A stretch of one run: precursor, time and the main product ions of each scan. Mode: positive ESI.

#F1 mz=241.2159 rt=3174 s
57.004 : 100
69.004 : 55
223.166 : 51
71.004 : 37
55.026 : 35
83.018 : 34
185.042 : 34
111.136 : 33
105.001 : 32
92.873 : 31
85.021 : 30
107.119 : 29
139.108 : 26
156.944 : 23
195.132 : 23
109.036 : 22
181.081 : 21
121.063 : 17
159.139 : 16
167.108 : 14
125.157 : 13
205.076 : 13
67.059 : 12
113.118 : 12
179.066 : 11
199.219 : 10
100.008 : 9
118.974 : 9

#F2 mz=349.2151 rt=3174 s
102.101 : 100
147.047 : 30
88.083 : 25
349.215 : 15
148.871 : 10
56.947 : 7
71.092 : 4
60.026 : 3
228.967 : 2
99.086 : 2
115.134 : 2
122.867 : 2
69.046 : 2
113.013 : 2
119.119 : 2
320.895 : 2
105.000 : 1
255.017 : 1
203.259 : 1
217.019 : 1
125.145 : 1
185.127 : 1
100.903 : 1
223.259 : 1
275.967 : 1
109.954 : 1
135.022 : 1
310.777 : 1

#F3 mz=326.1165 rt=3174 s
241.955 : 100
58.936 : 54
88.027 : 14
121.038 : 13
71.057 : 13
57.029 : 12
182.923 : 10
89.022 : 7
283.899 : 6
116.991 : 5
85.048 : 5
228.068 : 5
83.037 : 4
196.945 : 4
95.009 : 3
111.127 : 3
164.973 : 3
178.081 : 2
69.971 : 2
100.108 : 2
225.228 : 2
268.175 : 2
152.936 : 2
127.097 : 2
74.019 : 2
68.984 : 2
73.047 : 2
230.002 : 2

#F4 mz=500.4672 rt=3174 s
74.044 : 100
102.073 : 24
75.069 : 22
58.970 : 14
483.334 : 9
123.165 : 9
203.074 : 8
356.810 : 8
393.118 : 8
184.188 : 7
373.081 : 6
70.980 : 6
301.037 : 5
482.955 : 5
334.811 : 5
109.101 : 5
354.427 : 5
332.052 : 5
202.011 : 4
214.931 : 4
100.980 : 4
329.328 : 4
159.139 : 4
245.881 : 4
83.077 : 4
340.092 : 3
396.940 : 3
56.971 : 3

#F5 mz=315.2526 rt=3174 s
57.003 : 100
91.128 : 69
216.113 : 69
139.988 : 62
102.069 : 61
138.969 : 54
149.989 : 51
228.114 : 48
54.944 : 43
204.141 : 40
92.862 : 39
88.049 : 37
149.179 : 36
123.090 : 35
71.019 : 35
91.972 : 33
298.181 : 29
202.877 : 28
72.051 : 28
150.972 : 28
125.090 : 25
226.143 : 25
256.179 : 25
68.918 : 24
299.199 : 20
58.002 : 18
158.857 : 17
70.017 : 17

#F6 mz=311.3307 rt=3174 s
221.078 : 100
238.920 : 97
225.030 : 50
239.269 : 33
72.998 : 24
91.001 : 20
56.952 : 8
227.030 : 8
83.116 : 4
71.030 : 3
222.169 : 2
111.131 : 2
109.019 : 2
85.067 : 2
101.084 : 2
251.123 : 2
148.992 : 2
54.936 : 2
95.067 : 2
209.181 : 1
293.158 : 1
243.295 : 1
180.907 : 1
58.952 : 1
207.201 : 1
239.934 : 1
125.008 : 1

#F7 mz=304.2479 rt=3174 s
111.084 : 100
68.911 : 36
113.071 : 15
199.114 : 9
55.028 : 4
57.019 : 4
143.147 : 3
215.087 : 3
97.058 : 2
72.998 : 2
81.009 : 2
85.952 : 2
171.912 : 2
225.066 : 2
220.095 : 2
276.330 : 2
287.068 : 2
156.025 : 2
79.026 : 1
173.199 : 1
178.131 : 1
248.063 : 1
286.272 : 1
161.144 : 1
159.926 : 1
190.051 : 1
89.055 : 1
121.041 : 1

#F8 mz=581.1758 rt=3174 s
423.767 : 100
412.240 : 58
411.143 : 41
465.752 : 40
466.138 : 39
382.033 : 39
353.851 : 35
424.201 : 28
507.959 : 26
197.131 : 24
123.139 : 23
549.950 : 19
198.022 : 15
397.733 : 13
395.844 : 13
284.688 : 11
464.842 : 11
564.530 : 10
503.730 : 10
369.704 : 10
371.743 : 10
422.062 : 9
123.925 : 8
522.403 : 8
371.351 : 8
523.157 : 7
422.779 : 7
508.676 : 7

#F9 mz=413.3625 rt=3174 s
102.111 : 100
71.022 : 17
111.018 : 15
56.898 : 14
129.122 : 13
358.180 : 11
355.711 : 9
85.074 : 8
247.176 : 7
354.078 : 7
189.213 : 6
88.071 : 6
385.826 : 6
82.928 : 5
86.992 : 5
301.209 : 5
147.171 : 5
395.189 : 4
101.001 : 4
243.271 : 4
240.087 : 4
208.986 : 4
289.238 : 4
343.018 : 4
135.031 : 4
220.992 : 3
97.085 : 3
312.093 : 3

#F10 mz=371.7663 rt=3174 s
357.764 : 100
286.018 : 18
356.045 : 16
73.020 : 12
91.039 : 9
285.017 : 6
74.072 : 5
92.017 : 4
301.930 : 3
270.005 : 3
300.064 : 2
359.825 : 2
356.927 : 1
301.180 : 1
339.826 : 1
166.945 : 1
354.935 : 1

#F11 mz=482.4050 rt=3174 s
133.173 : 100
89.047 : 60
370.690 : 54
177.112 : 39
102.057 : 31
283.027 : 30
354.686 : 25
398.943 : 21
56.914 : 17
465.289 : 17
356.796 : 16
71.074 : 13
227.107 : 13
99.067 : 11
271.002 : 11
371.079 : 11
224.880 : 10
104.002 : 10
410.491 : 10
191.171 : 10
369.789 : 10
366.892 : 9
480.897 : 9
121.099 : 8
454.291 : 7
341.090 : 7
91.049 : 6
362.150 : 6

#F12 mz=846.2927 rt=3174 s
221.050 : 100
239.130 : 86
299.048 : 83
286.272 : 37
225.102 : 32
295.184 : 30
745.429 : 29
294.841 : 27
551.036 : 26
369.072 : 25
355.272 : 24
483.457 : 24
727.260 : 22
280.980 : 22
149.068 : 20
121.011 : 20
445.173 : 19
549.431 : 18
514.745 : 17
535.054 : 17
492.406 : 16
493.405 : 16
527.227 : 15
587.879 : 13
284.690 : 12
292.361 : 11
619.780 : 11
548.513 : 11

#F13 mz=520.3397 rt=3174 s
183.999 : 100
88.099 : 55
104.084 : 40
299.891 : 26
264.208 : 25
148.997 : 16
360.050 : 16
502.290 : 16
240.083 : 16
196.858 : 10
132.994 : 8
166.815 : 8
266.007 : 7
379.092 : 7
382.150 : 7
485.273 : 7
88.923 : 7
282.007 : 6
220.817 : 6
298.797 : 6
86.064 : 5
356.267 : 5
222.979 : 5
386.908 : 5
428.916 : 5
422.880 : 5
74.060 : 5
181.956 : 5

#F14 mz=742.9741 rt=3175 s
619.962 : 100
537.926 : 86
510.726 : 52
468.664 : 37
411.848 : 36
496.034 : 28
453.778 : 22
509.715 : 18
183.904 : 17
577.775 : 16
524.802 : 16
398.700 : 16
184.226 : 15
454.171 : 14
469.093 : 14
467.934 : 13
426.651 : 13
355.963 : 13
619.062 : 11
427.122 : 10
725.590 : 10
561.016 : 9
536.865 : 8
511.135 : 7
467.520 : 7
580.175 : 7
424.108 : 7
564.116 : 7

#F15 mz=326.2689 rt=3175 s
242.000 : 100
88.045 : 17
56.953 : 13
121.043 : 12
117.116 : 10
284.062 : 9
183.163 : 9
142.012 : 7
89.003 : 6
308.177 : 6
238.089 : 4
164.968 : 4
170.010 : 3
265.953 : 3
298.233 : 3
224.008 : 3
210.169 : 3
68.928 : 3
205.972 : 3
176.923 : 3
226.018 : 3
294.329 : 3
155.946 : 3
97.107 : 2
82.988 : 2
220.122 : 2
100.026 : 2
109.085 : 2

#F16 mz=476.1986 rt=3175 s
142.019 : 100
88.096 : 63
372.071 : 47
298.102 : 45
227.835 : 37
302.007 : 35
148.999 : 34
221.129 : 34
240.006 : 34
166.987 : 32
241.201 : 32
301.006 : 29
227.055 : 27
300.067 : 26
239.160 : 24
370.178 : 22
225.044 : 22
240.866 : 22
297.015 : 20
224.079 : 20
72.971 : 18
284.088 : 17
222.192 : 15
371.444 : 14
241.741 : 14
151.045 : 13
371.008 : 13
223.022 : 13

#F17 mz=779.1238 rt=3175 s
581.945 : 100
545.877 : 94
550.014 : 86
470.895 : 81
608.962 : 80
88.088 : 78
102.061 : 77
718.924 : 66
514.070 : 64
594.969 : 47
429.653 : 44
471.824 : 36
426.734 : 33
444.731 : 33
359.798 : 32
387.789 : 32
512.768 : 27
555.879 : 27
443.858 : 26
528.936 : 26
539.600 : 25
622.434 : 24
499.465 : 23
402.130 : 23
284.196 : 21
567.828 : 21
429.998 : 19
386.765 : 19

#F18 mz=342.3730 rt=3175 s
99.010 : 100
56.934 : 81
99.959 : 53
71.057 : 49
90.994 : 44
73.037 : 27
300.074 : 20
80.991 : 18
85.110 : 18
88.038 : 17
91.940 : 16
325.161 : 12
282.130 : 11
69.999 : 11
69.001 : 11
82.972 : 10
57.905 : 10
240.108 : 9
103.103 : 9
125.155 : 9
244.101 : 8
239.757 : 8
86.106 : 8
192.880 : 7
74.004 : 7
255.176 : 7
314.384 : 7
109.982 : 6

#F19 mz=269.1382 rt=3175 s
99.097 : 100
56.923 : 34
54.966 : 31
158.100 : 24
227.984 : 10
55.962 : 10
58.895 : 8
72.974 : 8
197.008 : 8
102.003 : 8
69.066 : 7
167.997 : 7
234.925 : 7
97.002 : 6
150.997 : 6
192.945 : 6
167.105 : 5
85.106 : 5
224.273 : 5
44.956 : 4
94.974 : 4
251.931 : 4
124.135 : 4
125.889 : 4
111.150 : 4
86.956 : 4
232.272 : 4
233.989 : 3

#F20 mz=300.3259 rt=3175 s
57.010 : 100
283.963 : 72
71.005 : 54
89.064 : 49
85.989 : 41
110.940 : 39
97.050 : 38
85.009 : 37
239.981 : 34
237.210 : 31
187.981 : 21
113.979 : 21
123.130 : 19
213.862 : 18
74.031 : 17
139.158 : 16
161.071 : 15
162.964 : 15
283.261 : 14
75.058 : 14
265.989 : 13
149.135 : 13
197.156 : 13
148.109 : 12
242.864 : 12
99.101 : 12
281.971 : 12
282.339 : 12

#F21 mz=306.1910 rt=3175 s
98.986 : 100
72.988 : 14
112.928 : 13
54.918 : 7
57.007 : 5
192.111 : 5
69.007 : 4
83.092 : 4
278.196 : 4
190.148 : 4
246.209 : 3
227.272 : 3
201.179 : 3
84.993 : 3
88.908 : 3
140.897 : 3
285.906 : 2
220.060 : 2
99.971 : 2
164.054 : 2
257.788 : 2
170.886 : 2
270.246 : 2
97.014 : 2
288.341 : 2
73.939 : 2
58.949 : 2
174.873 : 2

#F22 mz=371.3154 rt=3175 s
286.851 : 100
91.009 : 84
72.980 : 60
357.023 : 47
285.186 : 24
284.869 : 23
92.964 : 22
355.237 : 22
128.987 : 19
111.044 : 19
359.698 : 16
75.014 : 16
301.071 : 16
130.060 : 15
270.909 : 14
91.978 : 13
146.951 : 13
285.935 : 12
150.826 : 11
169.181 : 11
148.991 : 10
102.114 : 9
74.017 : 8
268.832 : 8
56.938 : 8
84.907 : 7
121.160 : 7
227.289 : 7

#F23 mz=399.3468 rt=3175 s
88.041 : 100
372.936 : 21
277.062 : 19
359.057 : 19
56.917 : 18
110.947 : 16
249.229 : 15
102.033 : 14
267.082 : 14
101.117 : 11
357.119 : 11
129.080 : 10
295.171 : 9
198.962 : 8
71.099 : 8
299.172 : 7
165.151 : 7
239.145 : 6
112.013 : 6
200.182 : 5
221.142 : 5
54.962 : 5
147.019 : 5
83.068 : 5
311.144 : 4
213.151 : 4
60.020 : 3
73.996 : 3

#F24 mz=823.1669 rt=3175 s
551.896 : 100
88.054 : 62
577.508 : 56
185.074 : 51
455.043 : 47
453.878 : 37
727.372 : 36
550.997 : 34
640.768 : 25
467.880 : 24
393.023 : 22
470.549 : 20
233.171 : 18
482.270 : 17
359.917 : 16
206.142 : 16
584.079 : 16
402.989 : 16
425.708 : 16
740.376 : 16
549.469 : 16
570.017 : 15
762.044 : 15
635.292 : 15
501.532 : 15
687.174 : 14
371.659 : 13
541.727 : 12

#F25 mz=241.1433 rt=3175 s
102.085 : 100
57.015 : 63
68.979 : 56
83.115 : 46
97.073 : 40
71.075 : 37
223.104 : 35
54.926 : 33
104.977 : 31
95.095 : 29
110.999 : 29
84.992 : 27
108.964 : 24
114.126 : 21
185.122 : 21
120.975 : 17
140.887 : 17
195.128 : 15
81.086 : 14
159.086 : 13
149.088 : 13
213.207 : 12
73.020 : 12
113.033 : 11
67.044 : 11
156.987 : 11
138.986 : 10
93.063 : 10

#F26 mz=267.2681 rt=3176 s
56.981 : 100
95.001 : 27
98.993 : 25
149.076 : 23
137.017 : 20
71.098 : 20
81.019 : 20
97.073 : 20
69.068 : 19
107.120 : 16
109.054 : 14
84.973 : 14
123.121 : 13
171.047 : 11
83.097 : 11
54.917 : 11
119.098 : 10
150.960 : 10
105.094 : 10
102.084 : 10
179.092 : 10
165.064 : 10
168.923 : 8
66.889 : 8
100.955 : 7
193.022 : 7
111.017 : 7
211.171 : 6

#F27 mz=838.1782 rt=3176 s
102.116 : 100
554.946 : 20
103.067 : 20
512.937 : 10
527.889 : 10
587.193 : 8
183.987 : 8
821.992 : 7
470.659 : 7
580.191 : 7
586.890 : 6
807.384 : 6
589.407 : 6
486.184 : 6
822.580 : 5
467.838 : 5
723.383 : 4
638.213 : 4
367.661 : 4
756.153 : 4
555.292 : 4
531.946 : 4
268.830 : 4
149.194 : 4
761.906 : 4
769.723 : 4
776.661 : 4
532.278 : 4

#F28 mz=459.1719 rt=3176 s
240.076 : 100
225.126 : 92
225.980 : 88
148.964 : 86
300.040 : 82
166.975 : 72
221.169 : 67
239.147 : 66
299.002 : 43
72.948 : 41
296.024 : 32
150.038 : 28
222.092 : 28
383.395 : 28
159.056 : 27
370.049 : 26
282.015 : 19
88.058 : 19
280.970 : 18
356.103 : 17
355.151 : 16
74.090 : 12
298.094 : 12
91.106 : 12
87.060 : 12
227.086 : 10
206.014 : 9
253.060 : 9

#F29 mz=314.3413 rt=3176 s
91.074 : 100
225.057 : 52
92.078 : 48
54.953 : 48
149.031 : 36
149.966 : 32
81.031 : 23
56.941 : 10
99.087 : 6
226.053 : 5
314.340 : 5
78.966 : 3
153.018 : 3
72.876 : 3
241.987 : 2
71.035 : 2
85.010 : 2
224.175 : 2
125.001 : 2
102.097 : 1
222.100 : 1
69.013 : 1
111.027 : 1
240.073 : 1
93.118 : 1
296.163 : 1
57.995 : 1

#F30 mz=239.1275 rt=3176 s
221.122 : 100
91.101 : 82
73.011 : 48
89.065 : 30
56.987 : 29
105.070 : 26
95.059 : 23
163.140 : 17
123.118 : 14
97.116 : 12
109.050 : 12
58.945 : 10
70.902 : 10
81.024 : 8
82.954 : 8
211.108 : 8
111.144 : 8
133.036 : 8
197.088 : 7
54.961 : 7
67.027 : 7
135.005 : 6
125.068 : 6
195.010 : 6
146.993 : 6
84.987 : 5
164.981 : 5
137.170 : 5

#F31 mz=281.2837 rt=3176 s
266.972 : 100
90.967 : 53
73.031 : 46
56.986 : 42
150.995 : 36
265.087 : 31
264.718 : 31
69.080 : 22
71.068 : 21
149.009 : 18
149.892 : 18
83.035 : 16
85.073 : 15
81.062 : 13
224.997 : 13
110.999 : 13
89.097 : 12
263.323 : 11
227.026 : 10
245.174 : 10
54.959 : 10
121.016 : 9
146.983 : 9
228.861 : 8
238.974 : 8
133.036 : 7
197.127 : 7
178.983 : 6

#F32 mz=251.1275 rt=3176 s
58.997 : 100
149.008 : 24
98.989 : 16
56.915 : 12
120.031 : 10
95.018 : 9
153.032 : 8
233.132 : 8
195.165 : 4
191.099 : 3
117.133 : 3
104.942 : 2
137.145 : 2
152.062 : 2
177.083 : 2
121.031 : 2
123.057 : 2
67.053 : 2
97.007 : 2
204.961 : 2
134.965 : 2
70.881 : 1
167.114 : 1
174.876 : 1
162.975 : 1
125.073 : 1
81.065 : 1
119.086 : 1

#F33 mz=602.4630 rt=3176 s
102.085 : 100
427.706 : 29
81.045 : 25
496.966 : 18
455.010 : 13
108.863 : 13
123.132 : 13
399.375 : 11
584.573 : 11
262.240 : 10
384.868 : 10
133.088 : 10
501.581 : 10
201.016 : 10
68.958 : 9
88.066 : 9
284.691 : 7
82.996 : 7
121.098 : 7
294.203 : 7
570.126 : 7
412.960 : 6
400.918 : 6
147.114 : 6
389.966 : 6
511.550 : 6
499.140 : 6
251.955 : 5

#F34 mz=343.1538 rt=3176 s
163.064 : 100
102.111 : 63
105.090 : 62
91.069 : 52
72.913 : 52
327.136 : 30
74.979 : 28
254.747 : 19
100.917 : 19
93.087 : 19
283.222 : 18
282.824 : 16
56.961 : 14
255.176 : 14
210.980 : 13
226.878 : 13
199.165 : 13
301.138 : 13
149.164 : 12
300.766 : 9
325.005 : 9
92.020 : 8
111.117 : 7
98.951 : 7
256.979 : 7
121.093 : 6
73.939 : 6
83.036 : 6

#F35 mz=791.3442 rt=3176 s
184.014 : 100
775.285 : 18
581.009 : 15
315.274 : 15
314.162 : 11
315.668 : 10
733.628 : 9
86.084 : 9
651.571 : 7
652.414 : 7
120.856 : 7
422.684 : 6
184.923 : 6
672.681 : 6
495.432 : 5
652.026 : 5
573.209 : 5
486.736 : 4
84.958 : 4
186.958 : 4
358.868 : 4
706.423 : 4
678.483 : 4
764.561 : 4
507.009 : 4
197.019 : 4
638.213 : 4
172.942 : 4

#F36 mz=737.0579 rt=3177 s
102.085 : 100
553.937 : 48
526.960 : 21
469.875 : 17
88.021 : 13
511.888 : 11
510.767 : 8
484.964 : 8
553.132 : 8
585.937 : 8
357.903 : 8
103.055 : 7
427.794 : 6
427.008 : 5
555.000 : 5
73.990 : 4
696.477 : 4
373.160 : 4
616.333 : 3
399.993 : 3
400.765 : 3
184.236 : 3
369.267 : 3
525.980 : 3
567.937 : 3
513.002 : 3
474.108 : 3
590.311 : 3

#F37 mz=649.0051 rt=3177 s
548.965 : 100
398.724 : 74
356.789 : 55
441.042 : 49
455.824 : 45
483.169 : 36
399.084 : 35
439.705 : 33
580.893 : 32
464.818 : 32
413.784 : 29
507.065 : 28
522.071 : 27
397.767 : 24
371.951 : 24
465.138 : 24
525.070 : 23
380.722 : 23
470.391 : 21
482.847 : 18
539.106 : 17
437.911 : 17
510.853 : 17
521.767 : 15
369.123 : 15
524.623 : 15
481.852 : 15
456.164 : 14

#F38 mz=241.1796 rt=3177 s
57.013 : 100
102.132 : 96
54.944 : 60
68.982 : 60
70.936 : 60
83.098 : 57
223.000 : 45
97.038 : 42
95.090 : 38
104.980 : 36
93.019 : 34
108.926 : 33
72.978 : 31
85.033 : 29
111.113 : 29
99.045 : 28
135.143 : 27
162.951 : 27
157.040 : 27
114.053 : 23
112.985 : 21
106.985 : 21
121.107 : 19
90.994 : 17
123.059 : 16
81.073 : 15
213.039 : 15
66.956 : 14

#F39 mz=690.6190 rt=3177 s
369.374 : 100
184.031 : 27
147.055 : 11
102.097 : 9
287.358 : 8
215.124 : 7
219.173 : 7
549.125 : 7
604.372 : 7
422.865 : 6
161.122 : 6
548.735 : 5
592.656 : 5
121.158 : 5
247.301 : 5
470.693 : 5
540.898 : 4
424.746 : 4
135.084 : 4
261.095 : 4
521.937 : 4
455.144 : 4
175.103 : 4
427.676 : 4
95.047 : 4
592.275 : 4
326.302 : 3
522.308 : 3

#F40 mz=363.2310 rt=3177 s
149.014 : 100
56.975 : 54
250.778 : 12
251.096 : 9
60.037 : 7
307.097 : 7
99.081 : 6
334.925 : 5
321.384 : 5
194.967 : 4
123.084 : 4
153.174 : 4
107.067 : 4
133.053 : 3
219.130 : 3
199.090 : 3
345.736 : 3
345.383 : 2
74.106 : 2
303.114 : 2
176.994 : 2
348.983 : 2
95.130 : 2
157.033 : 2
286.982 : 2
334.113 : 2
198.187 : 2
120.890 : 2

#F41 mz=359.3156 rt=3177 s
99.053 : 100
100.070 : 47
270.139 : 14
341.287 : 8
54.972 : 7
71.067 : 6
226.101 : 5
94.974 : 5
81.002 : 4
96.966 : 4
177.072 : 4
269.007 : 3
83.098 : 3
289.075 : 3
91.040 : 3
69.034 : 2
109.045 : 2
72.964 : 2
102.044 : 2
225.238 : 2
81.959 : 2
303.238 : 2
342.781 : 2
271.280 : 2
111.059 : 2
226.852 : 2
143.084 : 1
299.220 : 1

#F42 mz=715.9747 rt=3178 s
426.722 : 100
510.841 : 92
468.822 : 59
384.653 : 51
578.814 : 40
441.688 : 35
514.815 : 34
605.947 : 31
483.876 : 29
399.705 : 29
579.191 : 27
542.824 : 22
120.998 : 20
515.886 : 19
521.724 : 19
591.732 : 18
472.711 : 16
563.872 : 15
493.816 : 15
495.839 : 13
398.774 : 12
509.850 : 12
401.207 : 11
400.145 : 11
427.303 : 11
589.993 : 11
356.898 : 11
522.863 : 10

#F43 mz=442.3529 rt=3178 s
88.118 : 100
102.005 : 33
58.931 : 32
425.483 : 13
99.952 : 10
353.242 : 8
372.203 : 6
56.974 : 6
59.953 : 6
175.159 : 5
356.993 : 5
372.994 : 5
400.423 : 4
277.183 : 4
289.358 : 4
364.232 : 4
351.914 : 4
371.040 : 3
73.056 : 3
340.393 : 3
424.404 : 3
284.150 : 3
136.024 : 3
352.704 : 3
158.934 : 3
102.886 : 3
261.842 : 2
100.989 : 2

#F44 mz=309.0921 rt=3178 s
58.946 : 100
123.001 : 46
120.930 : 6
108.992 : 6
57.030 : 5
117.051 : 5
81.037 : 5
213.079 : 5
291.275 : 5
95.043 : 4
175.086 : 4
113.065 : 3
111.081 : 3
249.038 : 3
139.149 : 3
141.149 : 2
101.054 : 2
281.281 : 2
147.109 : 2
97.065 : 2
115.151 : 2
223.152 : 2
267.021 : 2
228.925 : 2
165.122 : 2
273.908 : 2
125.035 : 2
157.099 : 2

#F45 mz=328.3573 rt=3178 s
239.066 : 100
221.133 : 65
224.979 : 34
102.130 : 10
91.091 : 6
56.926 : 6
111.090 : 4
226.978 : 4
73.053 : 3
83.041 : 3
244.060 : 3
85.102 : 3
153.966 : 3
309.926 : 2
95.094 : 2
232.763 : 2
97.002 : 2
90.075 : 2
123.120 : 2
112.901 : 2
86.044 : 2
69.055 : 2
72.015 : 2
230.293 : 2
216.100 : 1
286.273 : 1
109.075 : 1
81.038 : 1

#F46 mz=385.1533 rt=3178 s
128.971 : 100
111.031 : 48
147.023 : 43
355.019 : 35
227.057 : 22
284.946 : 20
101.085 : 17
73.030 : 17
71.003 : 14
91.103 : 14
226.105 : 13
227.980 : 12
56.976 : 11
241.102 : 11
300.206 : 8
88.118 : 7
371.127 : 7
102.124 : 6
167.886 : 6
359.959 : 5
167.029 : 5
149.868 : 5
150.845 : 5
298.911 : 5
74.012 : 5
133.147 : 5
240.081 : 4
302.008 : 4

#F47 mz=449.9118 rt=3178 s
98.974 : 100
354.999 : 53
208.827 : 51
211.149 : 43
210.778 : 29
320.749 : 24
74.957 : 22
329.063 : 22
88.055 : 17
322.736 : 17
380.350 : 13
432.152 : 12
293.862 : 11
364.054 : 11
346.081 : 11
418.260 : 11
379.358 : 11
209.190 : 10
284.949 : 10
141.051 : 9
275.027 : 9
271.847 : 9
268.738 : 9
383.812 : 8
341.048 : 8
184.006 : 8
91.020 : 8
415.497 : 7

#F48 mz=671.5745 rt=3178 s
671.565 : 100
303.136 : 11
139.877 : 6
95.083 : 6
517.740 : 5
421.290 : 5
363.065 : 5
435.930 : 5
598.403 : 4
395.659 : 4
93.044 : 4
653.527 : 4
571.882 : 4
264.326 : 4
505.949 : 3
370.369 : 3
397.346 : 3
133.143 : 3
455.396 : 3
437.338 : 3
201.930 : 3
88.012 : 3
456.739 : 3
149.002 : 3
269.749 : 3
562.109 : 3
371.222 : 3
287.306 : 3

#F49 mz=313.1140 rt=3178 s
91.027 : 100
225.071 : 62
54.973 : 61
92.000 : 56
148.960 : 39
80.967 : 31
149.993 : 28
226.025 : 7
99.091 : 6
56.956 : 5
153.011 : 3
79.051 : 2
71.014 : 2
97.112 : 2
224.067 : 2
88.072 : 2
241.075 : 2
242.073 : 2
83.057 : 2
72.965 : 2
108.982 : 2
100.068 : 2
227.075 : 2
125.062 : 1
85.044 : 1
228.017 : 1
102.091 : 1
95.102 : 1

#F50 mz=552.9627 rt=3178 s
383.702 : 100
425.893 : 79
467.873 : 57
239.029 : 36
355.795 : 36
241.008 : 25
225.001 : 23
221.073 : 21
371.032 : 20
297.016 : 19
227.084 : 15
223.153 : 14
222.149 : 14
301.085 : 14
240.197 : 10
509.769 : 9
167.068 : 8
148.989 : 8
369.104 : 8
382.896 : 8
298.904 : 7
384.308 : 7
226.104 : 7
510.147 : 7
295.067 : 7
296.015 : 6
168.074 : 5
424.742 : 5

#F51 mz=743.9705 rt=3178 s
538.842 : 100
620.936 : 89
511.879 : 81
496.863 : 53
454.850 : 45
412.729 : 39
469.860 : 28
525.928 : 18
427.733 : 17
578.837 : 17
483.904 : 13
428.251 : 11
184.030 : 10
441.696 : 9
384.865 : 9
701.882 : 8
399.836 : 7
468.751 : 7
400.368 : 7
356.706 : 6
426.890 : 6
428.769 : 6
400.944 : 6
510.833 : 6
495.704 : 6
527.919 : 5
470.408 : 5
442.277 : 5

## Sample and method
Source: Homo sapiens
Instrument: Orbitrap Eclipse
Study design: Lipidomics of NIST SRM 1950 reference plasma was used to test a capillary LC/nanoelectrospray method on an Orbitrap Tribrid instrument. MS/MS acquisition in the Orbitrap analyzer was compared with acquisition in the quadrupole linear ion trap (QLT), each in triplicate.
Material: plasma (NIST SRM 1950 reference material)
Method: MS/MS in quadrupole linear ion trap
Dataset: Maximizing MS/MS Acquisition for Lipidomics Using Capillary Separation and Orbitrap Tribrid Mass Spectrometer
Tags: lipidomics, nanoLC, tribrid instrument
